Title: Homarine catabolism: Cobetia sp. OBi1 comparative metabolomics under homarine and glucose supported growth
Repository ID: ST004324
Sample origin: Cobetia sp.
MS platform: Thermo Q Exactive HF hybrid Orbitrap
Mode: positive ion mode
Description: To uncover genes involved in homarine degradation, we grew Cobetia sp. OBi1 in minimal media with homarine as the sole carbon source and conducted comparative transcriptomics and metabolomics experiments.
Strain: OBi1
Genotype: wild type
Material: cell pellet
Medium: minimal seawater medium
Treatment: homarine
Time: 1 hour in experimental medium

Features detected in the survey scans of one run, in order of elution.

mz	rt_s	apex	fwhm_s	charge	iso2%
316.321	70	8.9e3	24	-	-
140.986	70	8.0e3	37	-	-
147.080	72	8.9e3	64	-	-
123.081	74	1.7e4	16	-	-
400.888	74	1.6e4	71	-	-
216.067	75	7.8e3	42	-	-
261.121	77	2.7e4	61	-	-
123.080	77	1.6e4	14	-	-
288.944	77	1.2e4	66	-	-
226.180	77	8.4e3	57	-	-
438.379	78	1.3e4	126	-	-
318.300	78	1.2e4	102	-	-
355.102	78	1.1e4	47	-	-
198.149	78	1.0e4	70	-	-
291.272	78	9.1e3	126	-	-
199.049	79	1.2e4	176	-	-
174.185	79	9.6e3	35	-	-
312.040	79	9.3e3	58	-	-
290.196	79	9.1e3	48	-	-
475.297	79	8.6e3	71	-	-
272.258	80	1.0e4	123	-	-
338.056	82	4.9e4	86	-	-
757.496	82	2.7e4	4	1	-
750.528	82	1.8e4	7	-	-
783.514	82	1.4e4	6	-	-
766.559	83	8.4e4	7	1	18
820.606	83	5.8e4	6	1	-
806.590	83	5.5e4	7	1	-
589.519	83	4.8e4	7	1	-
603.535	83	3.1e4	7	1	-
575.504	83	1.8e4	6	-	-
591.534	83	1.6e4	8	-	-
775.547	83	1.5e4	5	-	-
721.504	83	1.4e4	10	-	-
707.540	83	1.3e4	5	-	-
189.135	83	9.1e3	17	-	-
231.251	83	9.0e3	70	-	-
182.190	83	8.3e3	47	-	-
549.488	84	4.8e4	7	1	-
383.114	84	4.1e4	61	-	-
520.355	84	3.9e4	10	1	-
735.517	84	3.4e4	7	1	-
223.977	84	2.8e4	91	-	-
808.604	84	2.4e4	6	-	-
746.567	84	2.1e4	8	1	-
760.556	84	1.7e4	7	-	-
761.530	84	1.3e4	5	-	-
140.011	84	1.2e4	62	-	-
188.958	84	1.1e4	19	-	-
165.114	84	9.1e3	58	-	-
312.229	85	2.0e4	12	-	-
774.570	85	1.0e4	6	-	-
756.518	86	8.5e4	8	1	-
678.507	86	3.2e4	20	1	-
742.502	86	2.2e4	6	-	-
702.507	86	2.0e4	8	-	-
770.533	86	1.4e4	9	-	-
346.222	86	1.0e4	20	-	-
662.475	86	8.0e3	6	-	-
744.553	87	8.2e4	7	1	-
664.491	87	3.0e4	24	1	-
758.569	87	2.2e4	8	1	-
688.491	87	2.1e4	7	-	-
293.191	87	2.1e4	8	-	-
744.516	87	2.0e4	9	1	-
554.176	87	1.7e4	4	-	-
784.550	87	1.4e4	8	-	-
399.972	87	1.1e4	84	-	-
354.940	87	1.1e4	59	-	-
180.102	87	9.2e3	78	-	-
67.042	87	8.8e3	14	-	-
168.123	87	8.1e3	47	-	-
405.023	87	8.1e3	18	-	-
844.510	88	7.8e4	9	1	15
449.338	88	5.5e4	6	1	-
858.526	88	3.7e4	11	1	-
695.358	88	3.4e4	6	1	-
680.481	88	2.9e4	30	1	-
466.176	88	2.5e4	8	-	-
637.305	88	2.3e4	5	-	-
447.347	88	2.3e4	7	-	-
709.515	88	2.1e4	68	-	-
568.433	88	1.9e4	12	-	-
466.229	88	1.0e4	8	-	-
371.327	88	8.7e3	29	-	-
279.159	88	8.6e3	13	-	-
663.454	88	7.9e3	6	-	-
870.526	89	5.1e4	7	1	20
560.471	89	4.3e4	6	1	-
190.050	89	4.2e4	16	-	-
532.440	89	3.5e4	6	-	-
492.405	89	3.2e4	6	-	-
464.374	89	2.3e4	6	-	-
744.593	89	2.1e4	10	1	-
758.222	89	2.0e4	6	1	42
772.623	89	1.6e4	13	-	-
370.295	89	1.5e4	14	-	-
123.081	89	1.4e4	13	-	-
316.285	89	1.4e4	16	-	-
325.237	89	1.4e4	12	-	-
